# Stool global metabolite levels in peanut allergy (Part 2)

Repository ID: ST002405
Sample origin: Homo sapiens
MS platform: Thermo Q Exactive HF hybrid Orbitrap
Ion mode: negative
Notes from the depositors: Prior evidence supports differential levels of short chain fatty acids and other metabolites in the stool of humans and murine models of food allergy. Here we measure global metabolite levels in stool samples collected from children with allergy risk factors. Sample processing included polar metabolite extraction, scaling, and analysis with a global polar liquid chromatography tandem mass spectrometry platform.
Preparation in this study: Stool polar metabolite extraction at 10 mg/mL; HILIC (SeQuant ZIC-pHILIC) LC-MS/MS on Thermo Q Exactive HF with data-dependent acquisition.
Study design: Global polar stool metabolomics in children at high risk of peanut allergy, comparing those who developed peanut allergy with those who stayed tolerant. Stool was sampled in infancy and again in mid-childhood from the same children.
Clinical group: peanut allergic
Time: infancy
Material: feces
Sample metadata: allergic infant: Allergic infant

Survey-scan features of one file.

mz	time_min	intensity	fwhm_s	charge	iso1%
79.956	8.30	9.2e4	13	-	-
106.980	8.30	8.8e4	16	-	-
333.049	8.30	7.8e4	10	-	-
89.008	8.30	6.5e4	32	-	-
220.054	8.30	5.7e4	9	-	-
217.082	8.30	5.0e4	13	-	-
114.935	8.30	4.6e4	16	-	-
345.049	8.32	2.5e5	10	1	6
145.050	8.32	1.3e5	26	-	-
225.064	8.32	1.0e5	18	-	-
102.019	8.32	7.0e4	13	-	-
90.027	8.32	6.4e4	13	-	-
259.072	8.32	6.0e4	15	-	-
371.065	8.32	4.9e4	14	-	-
199.076	8.32	4.4e4	9	-	-
303.039	8.34	2.6e5	20	-	-
476.108	8.34	1.8e5	12	-	-
413.076	8.34	1.1e5	12	-	-
100.039	8.34	1.0e5	9	-	-
137.104	8.34	9.0e4	13	-	-
87.008	8.34	8.5e4	11	-	-
101.060	8.34	7.8e4	45	-	-
343.107	8.34	6.3e4	10	-	-
449.097	8.34	5.6e4	15	-	-
435.081	8.34	5.4e4	13	-	-
139.051	8.34	5.2e4	10	-	-
93.000	8.34	4.6e4	39	-	-
349.044	8.34	4.1e4	8	-	-
119.011	8.37	1.4e5	7	-	-
497.097	8.37	1.2e5	11	-	-
111.019	8.37	9.6e4	16	-	-
377.076	8.37	9.5e4	16	-	-
386.076	8.37	6.1e4	10	-	-
331.034	8.37	4.8e4	7	-	-
127.039	8.39	9.5e4	31	-	-
201.124	8.39	5.0e4	11	-	-
207.050	8.41	2.4e5	19	-	-
281.045	8.41	1.8e5	10	1	8
108.049	8.41	1.6e5	13	-	-
89.039	8.41	5.7e4	17	-	-
369.104	8.41	5.4e4	8	-	-
99.044	8.41	4.7e4	20	-	-
350.109	8.44	2.4e5	15	1	21
113.023	8.44	9.1e4	23	-	-
147.066	8.44	6.7e4	16	-	-
357.104	8.44	5.9e4	19	-	-
330.167	8.44	5.2e4	17	-	-
230.067	8.44	4.1e4	8	-	-
260.078	8.46	2.3e5	16	-	-
125.015	8.46	1.8e5	10	-	-
223.045	8.46	1.6e5	14	-	-
291.072	8.46	1.5e5	28	-	-
465.070	8.46	1.0e5	21	-	-
174.077	8.46	9.4e4	19	-	-
359.120	8.46	8.4e4	13	-	-
172.097	8.46	5.1e4	20	-	-
94.996	8.46	4.8e4	49	-	-
244.094	8.46	4.2e4	17	-	-
166.054	8.49	2.4e5	30	-	-
189.088	8.49	2.3e5	20	-	-
143.046	8.49	1.8e5	13	-	-
277.025	8.49	1.5e5	15	-	-
396.151	8.49	1.5e5	16	-	-
179.099	8.49	1.5e5	11	-	-
249.061	8.49	8.1e4	21	-	-
369.083	8.49	7.7e4	17	-	-
266.152	8.49	7.4e4	13	2	36
533.312	8.49	7.3e4	14	1	47
307.084	8.49	7.2e4	27	-	-
288.080	8.49	5.9e4	16	-	-
185.045	8.51	2.8e5	18	-	-
400.146	8.51	2.8e5	12	1	18
99.008	8.51	2.2e5	17	-	-
178.043	8.51	1.7e5	31	-	-
121.074	8.51	7.6e4	10	-	-
367.105	8.51	7.0e4	21	-	-
257.067	8.51	6.8e4	18	-	-
376.136	8.51	6.2e4	12	-	-
339.072	8.51	6.0e4	32	-	-
337.095	8.51	4.7e4	21	-	-
72.992	8.51	4.3e4	20	-	-
277.129	8.51	4.2e4	17	-	-
171.066	8.53	1.9e5	16	-	-
382.099	8.53	1.3e5	10	-	-
142.050	8.53	1.2e5	20	-	-
309.100	8.53	7.9e4	15	-	-
159.029	8.53	7.8e4	32	-	-
317.088	8.53	7.3e4	28	-	-
117.055	8.53	6.8e4	14	-	-
128.035	8.53	6.2e4	16	-	-
147.066	8.53	4.9e4	17	-	-
377.109	8.53	4.8e4	12	-	-
176.056	8.53	4.3e4	24	-	-
71.013	8.55	3.0e5	19	-	-
251.077	8.55	1.3e5	23	-	-
398.130	8.55	9.8e4	23	-	-
242.051	8.55	9.1e4	19	-	-
242.078	8.55	8.1e4	20	-	-
130.063	8.55	5.1e4	13	-	-
286.069	8.55	4.3e4	13	-	-
121.073	8.58	1.1e5	12	-	-
158.045	8.58	1.1e5	16	-	-
151.058	8.58	9.1e4	13	-	-
314.067	8.58	8.6e4	14	-	-
113.024	8.58	7.8e4	27	-	-
135.044	8.58	7.7e4	18	-	-
190.071	8.58	7.6e4	16	-	-
372.116	8.58	7.3e4	12	-	-
233.078	8.58	6.3e4	14	-	-
125.994	8.58	5.9e4	8	-	-
129.055	8.58	5.8e4	11	-	-
329.109	8.58	5.4e4	15	-	-
235.008	8.58	4.9e4	16	-	-
331.089	8.58	4.9e4	12	-	-
123.901	8.58	4.6e4	15	-	-
115.076	8.61	9.5e4	18	-	-
117.019	8.61	6.9e4	8	-	-
343.116	8.61	6.1e4	16	-	-
235.082	8.61	5.2e4	21	-	-
223.082	8.61	5.2e4	37	-	-
305.088	8.61	5.1e4	16	-	-
368.120	8.61	4.6e4	13	-	-
137.104	8.61	4.1e4	13	-	-
137.060	8.63	3.0e5	13	-	-
370.135	8.63	1.7e5	15	1	15
217.035	8.63	1.0e5	27	-	-
111.019	8.63	9.4e4	20	-	-
279.089	8.63	8.1e4	13	-	-
103.039	8.63	7.5e4	10	-	-
173.008	8.63	7.5e4	16	-	-
152.023	8.63	5.8e4	13	-	-
289.056	8.63	4.6e4	23	-	-
174.077	8.63	4.2e4	7	-	-
335.146	8.63	4.1e4	13	-	-
195.033	8.65	8.7e4	13	-	-
150.992	8.65	8.6e4	14	-	-
181.071	8.65	6.7e4	24	-	-
301.079	8.65	4.9e4	13	-	-
91.039	8.65	4.3e4	37	-	-
93.044	8.67	2.6e5	12	-	-
85.028	8.67	6.8e4	31	-	-
176.092	8.67	5.8e4	13	-	-
176.997	8.67	5.2e4	31	-	-
281.074	8.67	5.0e4	26	-	-
246.098	8.67	4.1e4	21	-	-
171.041	8.70	1.2e5	15	-	-
149.077	8.70	8.2e4	14	-	-
171.052	8.70	6.9e4	15	-	-
157.050	8.70	6.8e4	36	-	-
234.036	8.70	5.8e4	20	-	-
129.055	8.70	4.9e4	16	-	-
143.034	8.70	4.4e4	13	-	-
277.093	8.70	4.3e4	33	-	-
396.115	8.70	4.2e4	14	-	-
243.062	8.72	2.1e5	14	1	9
179.035	8.72	1.8e5	28	1	13
295.103	8.72	1.4e5	21	1	16
103.039	8.72	7.3e4	10	-	-
293.034	8.72	6.5e4	17	-	-
333.130	8.72	5.3e4	18	-	-
173.008	8.72	4.1e4	8	-	-
87.008	8.75	1.1e5	71	-	-
125.035	8.75	6.3e4	12	-	-
172.025	8.75	5.1e4	17	-	-
117.019	8.75	4.5e4	26	-	-
293.052	8.77	3.0e5	18	1	10
239.092	8.77	1.7e5	16	1	16
307.067	8.77	1.6e5	20	-	-
146.045	8.77	1.1e5	7	-	-
180.052	8.77	8.6e4	18	-	-
131.071	8.77	7.0e4	18	-	-
223.528	8.77	6.4e4	14	-	-
414.161	8.77	5.0e4	14	-	-
232.082	8.79	1.3e5	16	-	-
95.979	8.79	8.3e4	54	-	-
447.060	8.79	7.2e4	18	-	-
142.050	8.79	6.5e4	8	-	-
231.051	8.79	6.4e4	23	-	-
471.136	8.79	4.1e4	12	-	-
148.043	8.81	7.9e4	21	-	-
116.035	8.81	7.0e4	7	-	-
128.035	8.81	6.0e4	17	-	-
187.061	8.81	5.4e4	7	-	-
152.995	8.81	5.3e4	13	-	-
123.901	8.81	4.8e4	18	-	-
356.083	8.81	4.1e4	24	-	-
133.050	8.83	1.2e5	15	-	-
222.098	8.83	1.2e5	18	-	-
132.066	8.83	8.1e4	13	-	-
219.098	8.83	6.3e4	34	-	-
361.077	8.83	6.3e4	21	-	-
197.082	8.83	5.5e4	16	-	-
143.034	8.83	4.5e4	8	-	-
137.024	8.83	4.2e4	15	-	-
363.120	8.83	4.1e4	14	-	-
352.125	8.86	8.7e4	28	1	15
115.076	8.86	7.8e4	18	-	-
135.066	8.86	7.1e4	17	-	-
300.039	8.86	6.1e4	21	-	-
223.528	8.86	4.7e4	22	-	-
199.061	8.88	1.7e5	21	1	9
133.050	8.88	1.4e5	14	-	-
158.045	8.88	8.2e4	10	-	-
304.997	8.88	6.9e4	27	-	-
115.039	8.88	6.1e4	28	-	-
204.030	8.88	4.5e4	19	-	-
90.970	8.91	1.3e5	42	-	-
202.072	8.91	9.6e4	24	-	-
127.039	8.91	6.7e4	18	-	-
233.078	8.93	1.3e5	17	-	-
430.157	8.93	1.0e5	13	-	-
241.035	8.93	5.2e4	21	-	-
220.082	8.96	1.8e5	20	1	8
384.151	8.96	1.3e5	13	1	16
217.108	8.96	1.0e5	14	-	-
100.039	8.96	9.2e4	38	-	-
219.740	8.96	8.0e4	23	-	-
117.055	8.96	7.6e4	24	-	-
237.061	8.96	5.7e4	25	-	-
303.072	8.96	4.3e4	28	-	-
93.034	8.98	2.2e5	53	-	-
126.030	8.98	1.5e5	17	-	-
124.987	8.98	5.3e4	10	-	-
174.040	9.01	1.5e5	31	-	-
224.056	9.01	1.1e5	14	1	13
163.024	9.01	6.0e4	13	-	-
137.024	9.01	4.5e4	20	-	-
204.087	9.03	1.8e5	12	-	-
138.019	9.03	9.1e4	16	-	-
163.098	9.03	7.9e4	12	-	-
357.083	9.03	6.4e4	21	-	-
176.064	9.03	5.9e4	21	-	-
89.038	9.03	4.6e4	37	-	-
94.996	9.03	4.3e4	26	-	-
96.976	9.03	4.3e4	31	-	-
149.011	9.05	1.9e5	5	-	-
205.071	9.05	1.8e5	15	-	-
195.066	9.05	8.8e4	12	-	-
111.019	9.07	2.1e5	20	-	-
176.064	9.07	8.0e4	17	-	-
321.100	9.07	5.6e4	8	-	-
244.022	9.07	5.0e4	10	-	-
132.030	9.07	4.8e4	16	-	-
98.024	9.07	4.7e4	22	-	-
507.136	9.07	4.5e4	9	-	-
383.130	9.07	4.4e4	8	-	-
263.041	9.07	4.2e4	20	-	-
313.114	9.10	1.2e5	13	-	-
121.029	9.10	1.1e5	26	-	-
423.114	9.10	8.8e4	19	-	-
113.024	9.10	7.8e4	30	-	-
155.034	9.10	6.0e4	19	-	-
345.140	9.10	5.6e4	7	-	-
359.120	9.10	5.6e4	11	-	-
124.987	9.10	5.4e4	13	-	-
162.019	9.10	5.3e4	10	-	-
259.130	9.12	1.6e5	26	-	-
329.109	9.12	1.5e5	18	-	-
259.118	9.12	1.4e5	17	-	-
330.114	9.12	1.1e5	23	2	41
180.059	9.12	1.1e5	26	-	-
305.124	9.12	1.0e5	16	-	-
361.127	9.12	9.8e4	13	-	-
371.119	9.12	8.9e4	10	-	-
148.614	9.12	8.2e4	9	-	-
135.066	9.12	7.2e4	17	-	-
341.109	9.12	6.0e4	12	-	-
95.979	9.12	5.8e4	22	-	-
144.066	9.12	4.9e4	9	-	-
129.074	9.12	4.7e4	13	-	-
313.093	9.12	4.3e4	26	-	-
148.043	9.12	4.2e4	8	-	-
403.146	9.12	4.1e4	6	-	-
131.034	9.14	2.4e5	12	-	-
253.093	9.14	2.2e5	17	-	-
413.130	9.14	8.8e4	17	-	-
123.901	9.14	8.1e4	18	-	-
443.140	9.14	7.4e4	21	-	-
323.044	9.14	6.9e4	17	-	-
135.044	9.14	6.3e4	20	-	-
164.071	9.14	5.1e4	37	-	-
294.099	9.14	4.8e4	9	-	-
262.065	9.14	4.3e4	11	-	-
297.082	9.14	4.2e4	8	-	-
372.093	9.14	4.1e4	7	-	-
116.048	9.17	1.7e5	15	-	-
103.039	9.17	1.3e5	13	-	-
312.102	9.17	7.5e4	28	-	-
245.114	9.17	7.1e4	25	-	-
277.073	9.17	6.9e4	12	-	-
275.990	9.17	5.3e4	41	-	-
98.023	9.17	4.9e4	19	-	-
259.072	9.17	4.6e4	12	-	-
114.935	9.17	4.3e4	8	-	-
178.034	9.19	2.4e5	14	2	20
101.024	9.19	2.2e5	13	-	-
116.093	9.19	1.6e5	17	-	-
87.044	9.19	1.5e5	74	-	-
263.058	9.19	1.4e5	12	-	-
171.027	9.19	1.3e5	15	-	-
117.055	9.19	1.0e5	24	-	-
131.071	9.19	1.0e5	17	-	-
321.081	9.19	9.3e4	12	-	-
345.081	9.19	8.7e4	19	-	-
115.076	9.19	8.2e4	28	-	-
101.060	9.19	7.4e4	27	-	-
376.092	9.19	6.8e4	18	-	-
128.035	9.19	5.7e4	34	-	-
132.049	9.19	5.4e4	6	-	-
96.975	9.19	5.1e4	9	-	-
123.901	9.19	4.9e4	6	-	-
387.189	9.19	4.4e4	13	-	-
181.059	9.19	4.1e4	9	-	-
306.088	9.22	3.0e5	12	-	-
276.109	9.22	1.7e5	16	-	-
171.029	9.22	1.5e5	16	-	-
357.076	9.22	1.5e5	14	1	12
341.054	9.22	1.3e5	12	-	-
212.041	9.22	1.3e5	16	-	-
295.080	9.22	1.2e5	13	-	-
148.614	9.22	1.0e5	6	-	-
149.478	9.22	9.4e4	13	-	-
327.093	9.22	8.2e4	20	-	-
234.170	9.22	7.6e4	17	-	-
281.099	9.22	6.5e4	12	-	-
113.035	9.22	5.4e4	27	-	-
601.235	9.22	5.3e4	20	-	-
282.084	9.22	5.1e4	10	-	-
122.024	9.22	5.0e4	24	-	-
289.104	9.22	4.8e4	9	-	-
212.023	9.22	4.4e4	12	-	-
93.018	9.22	4.3e4	27	-	-
128.071	9.24	2.3e5	8	-	-
185.045	9.24	2.3e5	42	2	21
337.095	9.24	1.0e5	15	-	-
233.027	9.24	1.0e5	15	-	-
495.183	9.24	9.8e4	15	-	-
153.027	9.24	7.9e4	11	-	-
193.035	9.24	7.9e4	15	-	-
154.062	9.24	6.8e4	7	-	-
215.140	9.24	6.6e4	16	-	-
154.014	9.24	6.6e4	13	-	-
129.055	9.24	6.6e4	16	-	-
96.976	9.24	6.1e4	17	-	-
199.024	9.24	5.6e4	27	-	-
366.119	9.24	5.3e4	15	-	-
323.115	9.24	4.8e4	11	-	-
98.966	9.24	4.4e4	15	-	-
166.054	9.27	2.9e5	115	-	-
323.079	9.27	2.6e5	11	-	-
265.093	9.27	1.6e5	22	-	-
165.002	9.27	1.4e5	8	-	-
220.054	9.27	1.2e5	13	-	-
345.083	9.27	7.2e4	16	-	-
331.088	9.27	6.4e4	10	-	-
115.039	9.27	5.6e4	16	-	-
103.998	9.27	5.0e4	12	-	-
365.109	9.27	4.8e4	21	-	-
127.039	9.27	4.8e4	24	-	-
147.066	9.27	4.5e4	13	-	-
206.023	9.27	4.2e4	12	-	-
121.029	9.29	1.1e5	20	-	-
322.083	9.29	5.8e4	10	-	-
217.071	9.29	4.6e4	23	-	-
347.098	9.29	4.5e4	28	-	-
209.056	9.29	4.3e4	8	-	-
134.960	9.29	4.2e4	18	-	-
277.086	9.32	2.0e5	15	1	18
191.019	9.32	1.8e5	20	-	-
95.979	9.32	6.3e4	18	-	-
181.014	9.32	4.6e4	19	-	-
137.024	9.32	4.4e4	15	-	-
369.083	9.34	7.6e4	24	-	-
247.082	9.34	5.0e4	26	-	-
183.029	9.34	4.5e4	20	-	-
109.028	9.34	4.3e4	15	-	-
262.093	9.34	4.2e4	17	-	-
157.050	9.36	1.2e5	23	-	-
306.120	9.36	8.0e4	15	-	-
281.088	9.36	7.3e4	24	-	-
415.146	9.36	6.6e4	18	-	-
91.039	9.36	5.4e4	17	-	-
431.140	9.36	4.5e4	26	-	-
105.935	9.36	4.2e4	15	-	-
386.130	9.38	2.3e5	14	1	13
279.072	9.38	1.6e5	37	-	-
235.046	9.38	1.1e5	37	-	-
132.029	9.38	1.1e5	6	-	-
171.066	9.38	7.8e4	24	-	-
425.093	9.38	7.5e4	15	-	-
269.042	9.38	7.2e4	17	-	-
143.034	9.38	7.0e4	26	-	-
111.044	9.38	5.3e4	19	-	-
401.129	9.38	4.6e4	10	-	-
216.099	9.41	8.3e4	18	-	-
123.901	9.41	6.5e4	19	-	-
207.041	9.41	6.3e4	11	-	-
90.027	9.41	5.6e4	20	-	-
93.033	9.43	2.2e5	64	-	-
120.069	9.43	1.8e5	12	-	-
